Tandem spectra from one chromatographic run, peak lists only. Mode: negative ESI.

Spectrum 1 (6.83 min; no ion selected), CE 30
++++ [over 60%]: 59.0130 158.9261 426.0310 | +++ [25 to 60%]: 84.0493 134.0433 156.9902 173.0140 174.9846 217.0013 272.9537 447.9865 506.9082 | ++ [5 to 25%]: 62.3456 78.9590 80.9682 87.0072 97.0256 100.0372 102.9525 111.0030 112.9778 114.9998 119.0408 128.0343 192.8774 328.0360 329.0492 429.9938

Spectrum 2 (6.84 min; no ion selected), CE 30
++++ [over 60%]: 59.0153 102.9558 158.9206 | +++ [25 to 60%]: 112.9888 134.0460 216.9979 312.9312 426.0250 448.0056 | ++ [5 to 25%]: 57.2438 85.0258 89.0232 101.4655 111.0063 127.0021 129.0896 142.9751 144.9876 156.9881 159.0260 161.8929 169.0901 174.9839 203.0007 272.9498 306.9350 328.0575 346.0679

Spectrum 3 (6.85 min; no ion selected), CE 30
++++ [over 60%]: 59.0130 | +++ [25 to 60%]: 134.0473 156.9841 158.9351 | ++ [5 to 25%]: 71.0523 78.9534 92.0304 96.9696 102.9567 111.0736 112.9827 119.0379 127.0086 141.0146 142.9599 144.9948 154.0835 158.9940 173.0222 188.8880 188.9624 192.9571 217.0031 244.8750 328.0458 426.0239 447.9855 506.9246

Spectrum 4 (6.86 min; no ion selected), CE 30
++++ [over 60%]: 59.0136 | +++ [25 to 60%]: 112.9886 134.0451 156.9705 173.0120 217.0057 506.9294 | ++ [5 to 25%]: 61.0188 78.9561 86.0603 87.0013 92.9295 94.9294 102.9587 141.0115 143.0547 157.7415 158.9380 174.8228 174.9858 203.0032 296.9102 328.0399 328.9363 426.0293 449.9785 545.9559 962.6991

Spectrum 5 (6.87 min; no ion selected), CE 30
++++ [over 60%]: 59.0141 | +++ [25 to 60%]: 112.9879 134.0457 156.9805 174.9947 | ++ [5 to 25%]: 61.9986 66.3111 76.6131 84.0465 84.8620 86.0577 99.0470 100.4526 114.9998 116.9970 119.0389 126.9980 129.0924 129.9659 141.0112 158.9193 158.9919 172.9329 173.0033 217.0052 336.8342 425.9884 506.9335

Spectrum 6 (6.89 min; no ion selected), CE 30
++++ [over 60%]: 59.0142 | +++ [25 to 60%]: 102.9466 156.9841 202.9750 328.0497 | ++ [5 to 25%]: 94.9236 141.0241 142.9668 144.9891 146.9022 146.9596 158.9340 158.9984 170.9420 174.9983 179.0386 203.9912 211.0599 216.9873 217.0240 272.0646 272.9662 308.1526 312.9450 340.8454 506.9126 529.9526 571.4698

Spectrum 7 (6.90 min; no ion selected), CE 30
++++ [over 60%]: 59.0125 | +++ [25 to 60%]: 156.9763 202.9843 217.0021 | ++ [5 to 25%]: 66.9741 78.9629 87.0011 99.0497 102.9588 112.9907 127.0015 135.4432 137.7402 141.0220 144.5029 152.7884 159.3460 159.4421 160.5005 160.9790 161.4658 178.8605 306.9521 328.0692 426.0180 535.7973 545.9557 920.7681

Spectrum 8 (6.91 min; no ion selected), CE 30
++++ [over 60%]: 59.0135 | +++ [25 to 60%]: 174.9902 217.0019 | ++ [5 to 25%]: 78.9577 84.0435 97.0602 101.0290 102.9586 112.9869 129.0896 141.0299 142.9727 147.5599 150.4968 156.9810 158.9979 173.0084 188.9760 197.0514 202.9862 386.8867 426.0080 447.9989 506.9029 532.0064 545.9375 682.8028 | + [up to 5%]: 176.3678

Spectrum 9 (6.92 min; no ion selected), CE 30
++++ [over 60%]: 59.0129 | +++ [25 to 60%]: 102.9577 112.9915 156.9760 173.0168 188.9612 | ++ [5 to 25%]: 63.0811 78.9629 84.0464 86.0577 97.0630 132.9866 134.0446 141.0109 158.9381 170.8139 172.8246 175.0025 179.0510 202.9873 217.0124 232.9212 248.9599 283.0392 426.0080 506.9068 545.9664 576.9302

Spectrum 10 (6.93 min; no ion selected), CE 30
++++ [over 60%]: 59.0148 | +++ [25 to 60%]: 112.9869 156.9803 173.0272 217.0011 | ++ [5 to 25%]: 87.0396 102.9588 116.9696 119.0343 127.0015 129.9799 142.9561 146.9638 158.9300 170.8341 174.9922 202.9964 217.7949 241.0407 241.9571 268.9730 346.0619 400.8651 401.2792 475.1201 506.9503 528.8584 529.9445

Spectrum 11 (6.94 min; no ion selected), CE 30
++++ [over 60%]: 59.0134 | +++ [25 to 60%]: 156.9876 217.0089 | ++ [5 to 25%]: 56.0223 57.0355 58.7403 60.0277 69.4794 84.0434 87.0112 92.9328 96.9634 100.0464 102.9549 112.9874 119.0323 127.0122 129.0964 134.0449 141.0151 156.8503 158.9341 160.9788 172.9997 174.9517 184.9750 326.9279 505.9564

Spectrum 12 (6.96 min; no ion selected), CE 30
++++ [over 60%]: 59.0139 | +++ [25 to 60%]: 173.0096 202.9912 | ++ [5 to 25%]: 69.0260 84.0424 85.0316 89.0267 95.4242 96.9569 98.9776 100.0372 102.9612 104.9631 112.9851 130.9762 134.0339 141.0115 156.9812 160.9849 168.8335 174.9561 174.9941 180.9587 188.9877 216.9977 407.9882 505.9531 506.9192

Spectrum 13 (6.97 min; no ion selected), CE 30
++++ [over 60%]: 59.0136 | ++ [5 to 25%]: 59.2175 84.0435 87.0129 87.0426 94.9265 96.2717 99.0090 102.9557 112.9830 113.0096 127.0001 132.9608 154.0767 156.9693 158.9341 168.8354 169.8990 170.8387 173.0053 174.9448 174.9983 179.0618 192.9526 202.9830 217.0055 242.1003 295.9394

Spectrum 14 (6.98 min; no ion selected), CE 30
++++ [over 60%]: 59.0146 | +++ [25 to 60%]: 112.9892 156.9827 202.9890 217.0052 | ++ [5 to 25%]: 60.2315 84.0477 86.0250 93.0492 94.4056 94.9282 99.0406 102.9588 111.0063 141.0033 142.9565 158.9341 159.0017 161.2526 170.8431 173.0223 174.9818 176.9281 178.9496 217.0569 242.9545 329.0175 425.9984

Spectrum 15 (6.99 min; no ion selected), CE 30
++++ [over 60%]: 59.0140 | +++ [25 to 60%]: 102.9621 112.9869 141.0146 174.9883 | ++ [5 to 25%]: 59.5126 78.9646 84.0465 127.0123 129.0934 142.9668 147.6443 156.9858 158.9259 160.9790 168.9543 173.0119 176.9893 183.4814 202.9873 217.0100 224.1947 244.8851 290.2742 362.9265 408.9212 506.9357 722.8915

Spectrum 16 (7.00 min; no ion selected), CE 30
++++ [over 60%]: 59.0147 | +++ [25 to 60%]: 112.9878 156.9794 | ++ [5 to 25%]: 84.0447 85.4062 94.0267 100.0372 102.9557 110.4897 119.0285 122.0810 126.9923 134.8795 134.9568 140.9996 141.1385 148.9725 158.0316 160.9867 170.8302 173.0187 174.9867 179.0554 202.9892 210.1122 217.0073 218.0065 506.9533

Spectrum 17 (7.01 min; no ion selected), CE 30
++++ [over 60%]: 59.0134 | +++ [25 to 60%]: 112.9864 126.9972 156.9801 217.0040 | ++ [5 to 25%]: 60.0202 60.2807 72.5294 77.0275 84.0464 92.9247 99.0723 110.9701 130.9653 134.8756 141.0220 148.9493 154.0762 158.0162 160.9747 166.0371 170.8302 173.0119 174.0517 174.9838 180.8668 220.9459 528.8931

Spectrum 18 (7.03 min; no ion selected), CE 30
++++ [over 60%]: 59.0144 | +++ [25 to 60%]: 102.9590 156.9864 217.0006 | ++ [5 to 25%]: 60.0131 78.9545 99.0511 99.0785 104.9496 112.9795 129.1034 132.9827 143.0318 145.0104 156.2797 157.7730 158.4588 170.8257 173.0247 202.9737 238.9345 260.7395 374.9892 494.8472 528.9114 568.9201 746.4575 946.8231

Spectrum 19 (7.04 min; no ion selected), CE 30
++++ [over 60%]: 59.0134 | +++ [25 to 60%]: 156.9698 173.0266 | ++ [5 to 25%]: 60.1922 66.0228 78.9590 102.9536 112.9827 114.9695 118.9872 127.0021 141.0146 142.9637 159.0256 174.9858 179.0554 188.9757 202.9786 217.0007 308.0036 389.6029 432.0386 506.9373 512.7007 545.9074 546.8823 662.6645 864.0458

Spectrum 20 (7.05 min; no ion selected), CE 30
++++ [over 60%]: 59.0124 | +++ [25 to 60%]: 102.9582 112.9848 | ++ [5 to 25%]: 78.9608 84.0464 87.8282 107.9622 125.0625 127.0087 129.0874 132.9827 141.0165 155.9508 156.9776 173.0032 174.9931 179.9178 182.8722 202.9808 217.0286 240.0135 298.9799 306.9350 318.9362 328.0341 408.0001 506.8713 529.9266

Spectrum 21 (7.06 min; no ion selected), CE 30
++++ [over 60%]: 59.0114 | +++ [25 to 60%]: 156.9804 217.0031 506.9120 | ++ [5 to 25%]: 78.9674 100.0402 102.9525 112.9860 116.9798 127.0123 134.0515 140.0902 161.3933 163.6643 164.6269 166.0699 173.0247 173.8386 188.9751 202.9786 316.8826 344.9609 431.1192 504.8899 529.9816 534.9042 545.9522 976.6274

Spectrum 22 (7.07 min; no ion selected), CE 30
++++ [over 60%]: 59.0150 | +++ [25 to 60%]: 112.9871 156.9811 173.0076 | ++ [5 to 25%]: 78.9617 82.0332 84.0435 114.0056 119.0391 121.3777 127.0087 141.0033 154.0919 155.1207 158.9180 172.8328 175.8380 180.8626 188.9684 213.3129 216.9979 232.8828 465.3609 468.2499 472.9601 506.9373 527.9095 529.9573

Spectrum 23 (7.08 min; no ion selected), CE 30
++++ [over 60%]: 59.0124 | +++ [25 to 60%]: 112.9821 217.0029 | ++ [5 to 25%]: 82.0332 84.0454 127.0021 141.0146 142.9713 155.9606 156.9438 172.8412 173.0154 173.0576 174.9941 176.9918 187.1797 188.9878 195.0100 200.9780 202.9945 248.9546 350.9091 426.0446 474.7766 506.8971 528.9182 | + [up to 5%]: 130.7839 156.6841

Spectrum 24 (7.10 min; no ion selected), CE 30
++++ [over 60%]: 59.0129 | +++ [25 to 60%]: 156.9888 217.0096 | ++ [5 to 25%]: 78.9588 84.0522 99.0442 102.9570 103.1745 104.9631 141.0131 145.0063 158.1158 158.9299 160.2715 173.0121 174.9941 199.7484 203.0103 218.2724 403.4607 506.9147 529.9549 542.8805 984.6071 | + [up to 5%]: 127.4843 134.6475 141.6288 143.4380

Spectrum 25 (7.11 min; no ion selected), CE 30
++++ [over 60%]: 59.0148 216.9977 | +++ [25 to 60%]: 156.9804 | ++ [5 to 25%]: 68.9991 69.0309 78.9588 92.9356 102.9557 104.9513 112.9812 116.9761 126.9980 139.8426 141.0137 142.7814 142.9637 146.9555 157.0414 173.0223 175.0025 175.6447 178.4536 180.3219 202.9984 218.0104 328.0517 506.9357 955.0779

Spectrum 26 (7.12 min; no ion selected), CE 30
++++ [over 60%]: 59.0149 | +++ [25 to 60%]: 102.9495 156.9840 216.9905 | ++ [5 to 25%]: 78.9644 84.0464 92.9281 96.9694 112.9824 117.0107 129.0964 132.9866 141.0184 161.5785 163.2755 172.9496 173.0205 175.0012 179.0618 188.9748 193.7546 202.9840 205.8422 218.0065 225.3785 292.8167 394.8923 506.9166

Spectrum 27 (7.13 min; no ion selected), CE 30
++++ [over 60%]: 59.0131 | ++ [5 to 25%]: 79.3538 84.0435 104.4082 112.9869 119.0343 126.9975 133.8796 141.0109 156.9821 158.0839 170.8387 173.0204 174.9608 174.9898 175.4473 199.2199 202.9961 217.0153 249.0197 342.8369 398.8154 410.8351 506.9580 544.8243 545.9278 | + [up to 5%]: 125.3104 125.3317

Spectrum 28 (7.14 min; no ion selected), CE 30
++++ [over 60%]: 59.0156 | +++ [25 to 60%]: 174.9946 217.0075 | ++ [5 to 25%]: 102.9461 104.9495 111.0063 112.3631 112.9793 114.9861 116.9725 118.9677 127.0106 141.0259 144.0003 145.0181 150.7808 156.9776 158.9900 160.9770 202.9873 233.0465 248.9501 260.8786 329.1722 545.9235 561.9622 630.6947 848.5766

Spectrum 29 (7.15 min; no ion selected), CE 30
++++ [over 60%]: 59.0145 | ++ [5 to 25%]: 78.9577 85.0226 94.9325 100.6243 102.9577 112.9893 116.9726 119.0359 125.0481 126.9940 132.9687 141.0181 144.8956 144.9987 156.9836 165.0909 168.8427 172.8352 173.0206 174.9861 179.0556 180.9568 202.9899 217.0147 256.9757 338.9926 529.9293

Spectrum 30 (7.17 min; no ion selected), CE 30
++++ [over 60%]: 59.0141 | +++ [25 to 60%]: 173.0133 174.9934 217.0016 | ++ [5 to 25%]: 59.6474 59.8046 60.0190 78.9549 87.0130 94.9294 101.0290 112.9888 114.9730 117.0142 118.9803 119.0325 127.0078 141.0201 142.2142 154.0683 156.9818 188.9923 201.0319 202.9156 202.9980 316.9230 328.0634 385.9957

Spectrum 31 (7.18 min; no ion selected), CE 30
++++ [over 60%]: 59.0142 | +++ [25 to 60%]: 112.9855 156.9779 175.0006 217.0026 | ++ [5 to 25%]: 78.9532 94.9218 96.9536 102.9595 104.9526 114.2230 139.5054 140.9921 142.0328 146.9744 158.9900 170.8387 173.0165 202.9803 203.9144 218.0103 228.8752 256.9913 283.0547 505.9316 506.9641 545.9443 567.9139

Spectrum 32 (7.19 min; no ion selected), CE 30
++++ [over 60%]: 59.0153 112.9860 216.9978 | +++ [25 to 60%]: 141.0138 156.9819 173.0229 | ++ [5 to 25%]: 71.0497 111.1467 112.1619 126.9980 142.9793 143.9892 145.0063 146.9557 157.7176 159.2578 163.6725 169.6720 170.8299 174.9916 188.9618 202.9833 242.9793 272.0753 304.9781 472.8782 506.9284 545.9776

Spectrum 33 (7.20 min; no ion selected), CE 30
++++ [over 60%]: 59.0110 112.9878 | +++ [25 to 60%]: 156.9862 217.0107 | ++ [5 to 25%]: 78.9590 104.9468 113.9890 121.0256 144.9952 150.5709 158.6105 158.9900 164.9933 166.6791 170.8321 172.9954 174.9815 202.9786 209.0798 211.0001 214.0963 218.0011 240.9975 244.9549 250.4724 392.8942 512.9479 529.9596

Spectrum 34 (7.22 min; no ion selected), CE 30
++++ [over 60%]: 59.0149 | +++ [25 to 60%]: 112.9822 156.9773 173.0181 217.0048 | ++ [5 to 25%]: 59.4978 78.9572 84.0442 97.5568 101.0213 102.9005 102.9520 111.6348 116.9832 124.9522 129.0892 129.9655 130.9648 141.0029 142.9633 146.9633 172.4863 174.9772 188.9489 200.0881 202.9847 284.9936 506.9393

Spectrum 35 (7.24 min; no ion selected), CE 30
++++ [over 60%]: 59.0121 | +++ [25 to 60%]: 156.9792 | ++ [5 to 25%]: 78.9585 87.0068 92.9323 102.9524 112.9889 129.0892 129.9694 130.9581 131.0044 141.0177 154.0847 157.1800 157.9958 158.9216 168.8507 173.0197 174.9724 175.0052 176.9996 207.1861 217.0113 239.0712 277.1188 304.9108 545.9648 546.9738

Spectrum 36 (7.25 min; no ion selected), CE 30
++++ [over 60%]: 59.0127 | ++ [5 to 25%]: 84.0419 87.0038 89.0241 102.9564 112.9883 114.9725 141.0158 156.9814 158.9138 160.9740 168.0279 170.8383 173.0126 174.7089 174.9717 180.8584 188.9747 202.9958 206.6524 217.0049 238.8996 248.9498 252.5234 351.9910 422.8542 506.9062 638.7684

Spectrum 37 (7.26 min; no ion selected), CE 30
++++ [over 60%]: 59.0141 112.9887 174.9949 202.9905 217.0032 | +++ [25 to 60%]: 78.9572 86.9977 96.9740 102.9585 116.9793 119.0455 127.0017 129.9547 136.8633 141.0371 154.9196 157.9877 180.9863 188.9662 211.4647 231.0132 242.9690 396.9293 506.9044 751.8360 946.5910 | ++ [5 to 25%]: 155.6774 156.4853

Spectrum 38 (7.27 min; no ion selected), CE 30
++++ [over 60%]: 59.0146 112.9828 | +++ [25 to 60%]: 156.9882 202.9929 217.0162 | ++ [5 to 25%]: 55.4398 61.0210 77.6091 84.0472 97.0691 102.9584 119.0417 128.3725 129.9690 157.0294 161.0144 170.8420 172.9869 173.0201 174.8344 188.9595 189.9523 242.9739 264.9948 289.1443 290.9868 506.9214 529.9471

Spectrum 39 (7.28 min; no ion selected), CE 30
++++ [over 60%]: 59.0118 | +++ [25 to 60%]: 112.9818 156.9774 173.0148 217.0097 506.9266 | ++ [5 to 25%]: 78.9585 84.0373 102.9565 111.0164 112.3059 113.0732 126.8613 127.0726 128.0428 141.0142 142.9789 174.9857 184.1041 188.9709 219.0270 304.1639 330.8253 360.9879 394.8470 394.9175 510.9087 545.9326

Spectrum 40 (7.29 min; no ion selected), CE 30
++++ [over 60%]: 59.0153 156.9844 | +++ [25 to 60%]: 102.9588 112.9834 158.9189 188.9760 | ++ [5 to 25%]: 116.9725 121.0216 127.9567 128.9555 141.0176 157.9958 160.9766 161.6185 173.0098 174.9979 184.7797 202.9869 217.0006 217.9943 224.5166 238.9631 506.9096 535.8690 545.9125 691.8888 768.7451 892.7939

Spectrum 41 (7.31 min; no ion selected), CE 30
++++ [over 60%]: 59.0156 | ++ [5 to 25%]: 64.9294 84.0501 89.0195 101.0199 102.9710 112.9842 116.9520 117.8931 121.0286 133.5565 141.0101 142.9633 170.8293 172.8445 173.0072 174.9872 179.0683 202.9960 210.9676 217.0032 253.3155 256.9352 506.8839 527.9672 | + [up to 5%]: 157.2079 157.2714 157.6135

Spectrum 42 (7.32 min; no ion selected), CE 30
++++ [over 60%]: 59.0131 | +++ [25 to 60%]: 156.9870 174.9939 | ++ [5 to 25%]: 86.0690 92.9292 94.9260 100.0352 112.9883 141.0196 153.7022 158.9176 158.9975 173.0159 174.9434 179.9472 202.9831 217.0001 229.6096 230.7152 238.0425 288.1711 374.9893 506.9006 528.8707 529.9612 748.0690 780.3240 | + [up to 5%]: 148.7942

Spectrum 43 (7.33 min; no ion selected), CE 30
++++ [over 60%]: 59.0124 | +++ [25 to 60%]: 104.9482 156.9876 174.9755 188.9807 202.9831 216.9908 506.9103 | ++ [5 to 25%]: 78.9613 87.0037 89.6315 102.9562 111.0229 112.9753 116.9705 118.9625 127.0118 128.9698 130.0850 132.9895 138.9774 142.9595 165.0463 173.0201 178.8770 187.0488 194.9834 217.9961

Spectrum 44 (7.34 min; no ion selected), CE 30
++++ [over 60%]: 59.0118 | +++ [25 to 60%]: 156.9856 173.0242 174.9823 506.9319 | ++ [5 to 25%]: 87.0068 92.9260 104.9490 112.9888 126.9940 130.9757 144.9944 158.9935 160.9740 168.8263 175.1492 180.8370 202.9915 206.9267 217.0171 240.9717 264.9331 342.8792 352.8358 393.7005 422.9125 442.8862 545.9449

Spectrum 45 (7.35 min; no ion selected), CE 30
++++ [over 60%]: 59.0131 217.0020 | +++ [25 to 60%]: 112.9823 126.9935 156.9763 173.0036 202.9810 | ++ [5 to 25%]: 69.0331 96.9754 100.9929 111.0126 111.0833 117.0100 123.0246 142.0323 142.9577 172.8401 175.6609 178.8607 185.3838 360.9687 483.5877 506.9044 529.9601 544.8401 566.8949 634.3399 750.8346

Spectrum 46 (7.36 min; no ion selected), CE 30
++++ [over 60%]: 59.0136 | +++ [25 to 60%]: 141.0122 217.0050 545.9309 | ++ [5 to 25%]: 59.0368 61.0560 87.0096 102.9521 104.9481 111.0798 112.9897 118.9313 119.0354 127.0016 128.9628 156.9909 158.9896 160.9765 173.0072 177.1219 202.9847 217.1498 240.9624 283.2739 340.8917 453.1808 506.9428 529.9438

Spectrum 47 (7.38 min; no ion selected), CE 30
++++ [over 60%]: 59.0120 156.9824 216.9978 | +++ [25 to 60%]: 173.0227 174.9995 202.9929 545.9706 | ++ [5 to 25%]: 78.9669 99.0719 102.9552 103.0423 111.0899 114.0155 124.6543 125.9858 127.0055 129.0205 140.9120 141.0217 155.9466 158.9216 170.8340 174.9434 180.9477 190.9982 368.1829 567.9290 767.8129

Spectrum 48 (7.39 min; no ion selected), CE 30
++++ [over 60%]: 59.0151 | +++ [25 to 60%]: 217.0022 | ++ [5 to 25%]: 62.5810 102.9584 104.9490 111.0758 112.9878 127.0118 129.9740 130.8560 132.9745 141.0128 142.9670 151.0412 156.9751 164.9235 172.9492 172.9992 174.9560 175.0041 182.9875 202.9895 205.1144 248.9595 274.6646 529.9299 557.3425 784.8412

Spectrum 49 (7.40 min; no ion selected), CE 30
++++ [over 60%]: 59.0171 112.9872 156.9931 | +++ [25 to 60%]: 141.0189 174.9907 217.0053 529.9366 | ++ [5 to 25%]: 59.1801 78.9585 92.9351 94.9196 104.9493 111.0765 112.0409 113.4882 114.0186 115.0066 115.8922 119.0354 127.0659 164.3259 168.8424 173.0161 174.9513 188.9735 202.9956 280.8723 545.9522

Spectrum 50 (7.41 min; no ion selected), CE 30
++++ [over 60%]: 59.0156 112.9947 | +++ [25 to 60%]: 86.0749 102.9581 142.9645 156.9843 173.0095 174.9882 180.8644 202.9800 216.9946 626.9160 | ++ [5 to 25%]: 94.9164 98.9771 102.9814 111.0798 118.9319 124.9588 129.0635 141.0215 158.9455 172.8199 177.9330 180.9649 188.9791 194.9300 218.2958 240.9870

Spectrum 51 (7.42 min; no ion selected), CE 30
++++ [over 60%]: 59.0137 | ++ [5 to 25%]: 60.1819 68.9987 84.0489 86.0631 87.0423 89.0202 99.0337 102.9565 105.0238 106.7428 111.0798 112.9822 127.0016 156.3068 156.9814 170.8383 173.0017 174.9958 202.9782 217.0111 217.9212 294.8011 316.8715 384.9805 443.7431 528.8821 545.9362

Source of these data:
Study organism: Drosophila melanogaster
Acquired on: Waters Xevo QTofMS
Run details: age: 7 days; organism: Drosophila melanogaster; genotype: wild-type; sex: male; strain: w1118
Dataset: Metabolomic analysis of lipt2 mutants in drosophila melanogaster
Repository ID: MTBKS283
